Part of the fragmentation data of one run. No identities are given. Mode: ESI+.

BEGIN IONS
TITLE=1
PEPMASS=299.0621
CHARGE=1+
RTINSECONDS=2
285.0273 100
268.9968 46
299.0627 45
91.0579 13
END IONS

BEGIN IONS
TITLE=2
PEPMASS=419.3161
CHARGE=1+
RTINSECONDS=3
71.0863 100
149.0235 77
57.0707 54
85.1020 44
224.2477 8
85.9824 5
309.3321 5
360.1066 4
59.0745 4
END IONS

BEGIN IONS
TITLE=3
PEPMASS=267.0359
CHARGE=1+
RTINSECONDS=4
91.0580 100
73.0476 54
229.0019 28
252.9837 23
265.0207 21
227.0230 18
267.0326 12
114.0736 8
168.0275 7
112.0364 6
END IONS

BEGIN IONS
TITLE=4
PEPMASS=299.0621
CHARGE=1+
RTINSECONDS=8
285.0283 100
220.2182 48
299.0617 33
268.9975 32
91.0579 26
227.0408 14
283.0522 14
54.0423 11
END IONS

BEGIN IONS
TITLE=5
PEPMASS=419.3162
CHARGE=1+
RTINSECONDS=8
71.0863 100
149.0237 86
57.0707 47
85.1018 39
224.2294 9
85.0966 7
208.0056 6
298.7581 5
END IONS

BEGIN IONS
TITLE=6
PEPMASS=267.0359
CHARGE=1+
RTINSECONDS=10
91.0581 100
73.0476 61
229.0016 26
252.9824 20
265.0187 16
267.0335 12
182.1736 6
END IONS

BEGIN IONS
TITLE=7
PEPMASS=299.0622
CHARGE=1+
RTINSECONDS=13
285.0292 100
268.9968 40
299.0616 37
91.0580 33
220.2171 21
283.0480 21
220.1934 19
54.9868 11
END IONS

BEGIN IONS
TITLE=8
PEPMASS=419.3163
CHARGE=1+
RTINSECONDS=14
71.0863 100
149.0237 88
57.0707 52
85.1018 44
348.0571 6
300.7640 5
END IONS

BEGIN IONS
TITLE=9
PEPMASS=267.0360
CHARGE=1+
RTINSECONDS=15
91.0581 100
73.0476 69
229.0009 30
252.9843 25
267.0357 19
227.0227 12
265.0210 10
247.0125 7
140.8220 6
82.0728 5
202.1492 5
END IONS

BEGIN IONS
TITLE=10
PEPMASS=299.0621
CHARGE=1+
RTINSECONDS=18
285.0293 100
220.2138 52
299.0624 33
268.9968 32
91.0582 20
227.0412 14
186.0806 13
73.0474 12
157.0098 12
146.0495 11
51.9459 11
END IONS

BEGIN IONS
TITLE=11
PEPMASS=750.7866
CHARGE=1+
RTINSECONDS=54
122.9249 100
258.8997 41
242.9259 25
190.9124 18
106.9511 16
274.8737 10
174.9385 9
124.9224 2
206.8855 2
226.9510 2
END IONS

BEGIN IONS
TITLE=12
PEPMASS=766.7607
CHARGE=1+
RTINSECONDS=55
122.9249 100
258.8998 31
274.8737 18
190.9121 16
242.9262 9
106.9512 7
206.8866 7
174.9385 4
303.3228 2
END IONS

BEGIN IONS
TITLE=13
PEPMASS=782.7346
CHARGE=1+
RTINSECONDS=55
122.9249 100
274.8734 25
258.8999 24
190.9121 21
206.8864 11
217.9240 7
242.9265 4
106.9511 3
290.8478 2
END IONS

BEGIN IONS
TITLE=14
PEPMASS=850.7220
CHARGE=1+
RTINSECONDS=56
122.9250 100
258.8999 29
274.8735 25
190.9126 19
206.8864 11
242.9250 5
106.9510 5
342.8633 4
112.8962 3
303.3351 3
174.9386 3
326.8868 2
410.8508 2
END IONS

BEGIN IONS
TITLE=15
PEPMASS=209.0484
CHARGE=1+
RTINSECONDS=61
125.0346 100
110.0712 67
209.0491 49
191.0447 44
87.0438 42
136.0881 36
123.0560 36
181.1090 31
192.8288 29
165.9947 28
133.8844 27
END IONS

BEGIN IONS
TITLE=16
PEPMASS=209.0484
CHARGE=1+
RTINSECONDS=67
139.0507 100
85.0291 84
105.9377 51
111.0448 50
END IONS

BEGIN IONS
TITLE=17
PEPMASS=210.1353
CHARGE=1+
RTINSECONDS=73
74.0971 100
150.0552 43
192.0660 26
57.0707 10
137.0460 10
164.0712 6
182.0812 2
END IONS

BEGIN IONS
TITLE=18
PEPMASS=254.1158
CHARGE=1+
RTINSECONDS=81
74.0972 100
197.0565 37
195.1127 19
138.0489 12
137.0452 10
57.0706 8
END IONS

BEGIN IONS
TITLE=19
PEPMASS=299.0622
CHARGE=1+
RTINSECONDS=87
299.0620 100
74.0971 20
283.0281 15
285.0280 10
220.2137 6
266.9999 6
281.0540 5
73.0473 4
256.8992 4
91.0582 4
56.9518 2
68.0333 2
72.0630 2
END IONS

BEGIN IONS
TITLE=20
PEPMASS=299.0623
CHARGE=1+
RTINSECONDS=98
299.0620 100
283.0305 21
220.2295 9
281.0535 8
285.0302 6
91.0578 4
266.9986 3
268.9973 3
265.0176 2
73.0474 2
128.9051 2
97.0971 2
90.8780 2
89.9268 2
END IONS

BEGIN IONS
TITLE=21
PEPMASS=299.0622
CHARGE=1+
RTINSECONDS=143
299.0618 100
283.0308 24
220.2266 9
285.0280 6
281.0535 5
91.0578 4
266.9989 4
73.0473 2
202.0403 2
89.0553 2
126.9448 2
END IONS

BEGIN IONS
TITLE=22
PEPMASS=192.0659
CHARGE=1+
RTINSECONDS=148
192.0657 100
151.9767 28
164.0713 12
90.9482 7
132.9583 6
55.9352 5
179.9720 4
160.9540 4
150.9691 4
149.1659 4
187.8707 3
END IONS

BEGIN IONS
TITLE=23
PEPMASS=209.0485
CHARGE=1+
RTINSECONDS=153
203.9386 100
135.0235 21
185.9277 16
END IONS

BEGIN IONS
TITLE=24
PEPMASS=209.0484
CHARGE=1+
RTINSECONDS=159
203.9384 100
185.9271 23
135.0237 17
153.0337 10
95.1055 9
50.9902 9
113.0038 8
END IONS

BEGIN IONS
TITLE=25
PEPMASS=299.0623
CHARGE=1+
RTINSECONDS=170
299.0622 100
283.0302 22
220.2259 10
285.0286 9
281.0529 7
266.9991 5
91.0578 5
73.0472 3
268.9979 3
104.8830 2
206.9478 2
END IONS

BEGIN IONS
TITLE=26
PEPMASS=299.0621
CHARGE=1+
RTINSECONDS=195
299.0622 100
283.0310 24
220.2267 11
281.0519 7
285.0280 6
91.0577 6
73.0476 4
266.9990 4
268.9984 3
94.9915 3
END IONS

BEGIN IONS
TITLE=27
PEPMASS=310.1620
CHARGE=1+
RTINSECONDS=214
118.0325 100
74.0971 99
237.0731 19
57.0706 9
224.7759 6
150.0057 5
231.9256 4
224.7549 4
135.0879 4
END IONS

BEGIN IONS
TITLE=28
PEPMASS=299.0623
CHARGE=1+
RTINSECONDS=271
299.0588 100
281.0797 43
283.0302 23
285.0264 12
91.0576 8
268.9970 8
253.0840 5
210.0784 5
266.9996 5
236.0586 5
202.7873 4
END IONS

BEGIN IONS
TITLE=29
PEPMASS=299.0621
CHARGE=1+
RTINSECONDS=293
299.0618 100
283.0318 17
220.2258 11
281.0508 10
268.9962 5
285.0292 5
266.9972 4
89.9501 4
91.0579 4
234.7518 4
86.9713 3
54.9405 3
END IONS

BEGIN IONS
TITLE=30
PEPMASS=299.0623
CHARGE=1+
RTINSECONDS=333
281.0787 100
299.0619 77
283.0294 16
238.0715 12
239.0559 9
285.0269 8
220.2295 7
236.0557 5
91.0577 5
220.2041 5
266.9986 4
110.1131 4
73.0471 4
213.0780 3
73.0926 3
115.8633 3
98.9389 3
65.0196 3
92.0443 3
END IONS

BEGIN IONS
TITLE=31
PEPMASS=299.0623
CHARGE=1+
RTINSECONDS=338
299.0619 100
281.0797 26
283.0316 21
220.2167 19
91.0582 7
267.0011 5
53.9071 5
281.0499 5
112.8712 4
285.0250 4
158.1390 4
END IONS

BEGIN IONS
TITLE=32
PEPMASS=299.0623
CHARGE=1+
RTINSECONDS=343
299.0620 100
220.2156 25
283.0303 24
281.0782 22
285.0309 8
266.9983 7
129.1531 6
220.9769 6
267.8117 5
END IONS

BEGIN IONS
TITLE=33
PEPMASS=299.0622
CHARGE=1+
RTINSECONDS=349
299.0618 100
283.0313 22
220.2212 17
281.0784 10
285.0286 8
62.9204 5
193.0412 5
104.9881 5
221.1031 5
267.0007 4
80.0107 4
121.0002 4
88.9774 4
END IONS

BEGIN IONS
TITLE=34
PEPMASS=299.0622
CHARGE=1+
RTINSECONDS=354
299.0619 100
220.2211 22
283.0302 18
285.0283 10
281.0796 7
158.8684 6
62.8981 5
END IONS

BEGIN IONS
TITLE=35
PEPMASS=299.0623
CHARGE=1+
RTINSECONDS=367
299.0623 100
283.0314 21
220.2200 21
285.0291 9
266.9991 6
91.1012 5
257.2563 5
73.9670 5
268.9976 5
161.9137 4
256.2192 4
END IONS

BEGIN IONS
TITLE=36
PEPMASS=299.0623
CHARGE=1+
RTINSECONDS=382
299.0622 100
283.0288 24
220.2139 21
91.0580 8
285.0281 6
248.1342 6
267.0001 5
231.7766 5
END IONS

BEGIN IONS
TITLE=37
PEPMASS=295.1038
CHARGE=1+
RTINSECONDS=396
283.0309 100
91.0580 42
220.2594 40
266.9995 40
73.0476 17
225.0435 17
281.0539 15
223.8572 10
288.8616 9
END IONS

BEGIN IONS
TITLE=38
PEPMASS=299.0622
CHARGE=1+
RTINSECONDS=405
299.0620 100
283.0303 22
220.2334 13
220.2093 11
91.0575 8
266.9999 6
104.1170 5
END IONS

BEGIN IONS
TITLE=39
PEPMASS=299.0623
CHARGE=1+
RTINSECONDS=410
299.0616 100
220.2163 24
283.0299 22
285.0293 8
191.8960 6
277.3042 6
276.2762 6
267.0008 6
END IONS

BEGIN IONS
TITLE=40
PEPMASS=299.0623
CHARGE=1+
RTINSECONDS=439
299.0622 100
283.0315 16
220.2332 12
220.2087 10
281.0523 8
285.0262 6
91.0577 6
83.9963 5
72.1056 5
END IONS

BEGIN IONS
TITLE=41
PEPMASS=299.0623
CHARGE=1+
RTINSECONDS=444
299.0620 100
283.0312 25
285.0290 13
220.2121 12
220.2374 11
91.0580 11
137.9135 8
262.7112 6
248.0164 5
END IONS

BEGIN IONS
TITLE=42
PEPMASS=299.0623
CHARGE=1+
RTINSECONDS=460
299.0627 100
283.0308 17
220.2124 13
220.2372 9
285.0279 8
65.0139 5
84.8984 5
73.0475 5
END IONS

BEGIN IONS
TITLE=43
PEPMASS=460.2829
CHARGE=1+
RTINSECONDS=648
74.0971 100
57.0707 11
331.1311 10
175.0154 5
218.7457 4
387.1937 3
END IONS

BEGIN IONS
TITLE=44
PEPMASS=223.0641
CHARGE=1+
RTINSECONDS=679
145.0652 100
105.0339 22
223.0639 20
205.1011 19
117.0704 17
91.0582 12
73.0473 7
209.0125 7
155.0597 7
61.9600 6
END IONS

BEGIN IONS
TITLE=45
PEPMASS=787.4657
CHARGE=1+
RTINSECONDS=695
561.4497 100
323.2190 19
222.0666 11
503.1962 6
353.2661 5
258.0536 5
150.0997 5
497.4477 5
57.0711 4
END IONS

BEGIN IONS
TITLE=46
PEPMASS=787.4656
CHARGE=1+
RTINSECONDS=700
561.4493 100
323.2214 13
303.3444 11
353.2680 9
303.3100 6
623.7194 6
287.7685 5
78.0431 5
476.4260 4
374.0606 4
END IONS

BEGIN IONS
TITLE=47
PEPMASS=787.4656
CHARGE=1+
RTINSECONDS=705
561.4498 100
323.2192 13
303.3307 13
313.2736 6
161.9683 5
56.0478 5
59.8949 4
END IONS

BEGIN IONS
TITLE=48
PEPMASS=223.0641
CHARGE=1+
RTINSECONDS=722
218.2367 100
223.0635 25
91.0580 24
93.0549 17
181.0591 13
END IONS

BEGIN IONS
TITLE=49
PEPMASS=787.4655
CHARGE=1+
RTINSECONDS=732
561.4509 100
323.2191 15
353.2670 9
459.8232 6
61.9771 6
157.9146 5
END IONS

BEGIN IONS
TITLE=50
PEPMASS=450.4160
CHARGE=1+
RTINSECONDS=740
74.0971 100
218.9347 19
218.9091 11
57.0706 9
303.3309 8
342.9474 7
237.0750 5
END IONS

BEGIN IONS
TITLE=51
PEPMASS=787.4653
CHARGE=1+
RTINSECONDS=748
561.4499 100
224.0778 13
323.2181 13
353.2663 10
177.1175 7
435.0564 7
68.0601 6
END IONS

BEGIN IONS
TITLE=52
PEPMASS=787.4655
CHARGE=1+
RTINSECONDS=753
561.4504 100
221.1612 20
323.2189 17
107.0610 6
639.8087 6
581.4940 6
END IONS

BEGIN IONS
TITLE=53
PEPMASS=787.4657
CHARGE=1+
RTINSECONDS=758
561.4514 100
323.2180 20
303.3401 13
353.2661 9
124.8921 7
313.0875 7
579.2728 5
END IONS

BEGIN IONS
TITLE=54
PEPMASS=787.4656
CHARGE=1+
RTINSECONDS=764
561.4492 100
303.3303 15
323.2190 12
752.3189 7
353.2686 6
549.2180 6
100.0588 6
END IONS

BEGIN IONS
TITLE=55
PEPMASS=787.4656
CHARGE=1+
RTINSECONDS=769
561.4498 100
323.2183 12
303.3408 11
313.2734 6
588.3210 6
113.0281 5
158.9795 5
520.3771 5
END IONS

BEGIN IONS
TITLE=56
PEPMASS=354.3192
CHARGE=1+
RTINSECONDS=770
95.0165 100
79.0217 74
93.0372 73
117.0735 56
61.0113 53
131.0891 52
77.0060 29
75.0267 25
71.0862 18
107.0527 18
62.9904 13
313.2916 12
93.0312 10
57.0708 9
121.0677 8
147.0840 8
135.0840 7
102.0375 7
118.0323 6
134.9880 6
331.2999 6
209.1419 6
END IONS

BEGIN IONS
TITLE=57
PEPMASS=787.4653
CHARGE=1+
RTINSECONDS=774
561.4509 100
303.3384 13
323.2184 12
353.2662 10
93.0098 6
283.2268 6
202.8081 5
END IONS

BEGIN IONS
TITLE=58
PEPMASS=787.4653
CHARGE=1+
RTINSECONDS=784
561.4504 100
323.2201 12
220.0028 11
353.2648 5
365.7290 4
123.8798 4
362.8186 3
65.9980 3
77.9198 3
END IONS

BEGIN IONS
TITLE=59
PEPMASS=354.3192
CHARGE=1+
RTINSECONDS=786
95.0165 100
79.0217 91
117.0735 72
93.0372 68
131.0891 59
61.0113 58
75.0268 32
77.0060 30
71.0862 24
107.0529 17
135.0841 16
313.2932 13
57.0707 13
145.1046 11
62.9905 11
83.0860 10
154.1049 8
303.3173 8
331.3037 8
102.0375 8
81.0012 7
147.0828 7
END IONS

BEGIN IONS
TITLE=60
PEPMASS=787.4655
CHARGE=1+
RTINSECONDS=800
561.4490 100
323.2193 13
303.3385 11
313.2736 6
353.2651 6
251.8084 4
256.0430 4
190.8579 4
197.1314 4
56.0855 3
END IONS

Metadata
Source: Escherichia coli
Instrument: Q Exactive HF
Study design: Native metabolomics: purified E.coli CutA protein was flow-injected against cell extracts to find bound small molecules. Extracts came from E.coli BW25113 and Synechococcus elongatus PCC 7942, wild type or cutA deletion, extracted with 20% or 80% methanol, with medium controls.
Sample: treatment: CutA protein flow injection; genotype: wild type; extract: 80% methanol
Data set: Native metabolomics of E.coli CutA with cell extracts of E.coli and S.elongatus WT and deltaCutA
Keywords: CutA, native metabolomics
